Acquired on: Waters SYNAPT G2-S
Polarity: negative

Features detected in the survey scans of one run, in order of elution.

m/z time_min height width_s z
318.9782 9.75 4.3e4 86 -
359.1099 9.75 4.0e4 18 -
531.2684 9.75 3.0e4 44 -
447.1300 9.79 1.3e5 35 1
399.1792 9.79 9.6e4 19 1
541.3357 9.79 5.9e4 7 -
382.1789 9.79 4.7e4 15 -
426.1682 9.79 4.5e4 15 -
585.3552 9.79 4.5e4 13 -
398.1695 9.79 3.8e4 21 -
532.9667 9.79 3.4e4 46 -
292.9826 9.79 3.3e4 27 -
524.9711 9.79 2.3e4 9 -
630.9930 9.79 2.1e4 17 -
409.2398 9.83 9.4e4 75 -
481.2329 9.83 8.5e4 57 -
527.0853 9.83 2.5e4 27 -
810.5176 9.83 2.4e4 13 -
518.1954 9.83 2.3e4 53 -
510.3518 9.87 3.8e5 6 -
570.3725 9.87 3.4e5 6 -
485.1326 9.87 3.4e4 25 -
255.2294 9.87 2.6e4 45 -
654.9861 9.87 2.4e4 17 -
383.2774 9.87 2.2e4 15 -
884.5102 9.87 2.0e4 13 -
480.3062 9.90 1.5e5 6 1
373.1244 9.90 8.3e4 11 -
507.2675 9.90 5.7e4 44 -
750.5311 9.90 2.9e4 65 -
587.1199 9.90 2.7e4 8 -
572.9864 9.90 2.6e4 19 -
365.0769 9.90 2.4e4 42 -
474.1904 9.90 2.0e4 61 -
494.9811 9.90 2.0e4 28 -
277.0924 9.90 1.9e4 15 -
455.0301 9.93 7.5e4 63 -
335.2223 9.93 4.4e4 76 -
301.0975 9.93 3.6e4 23 -
387.1117 9.93 2.9e4 19 -
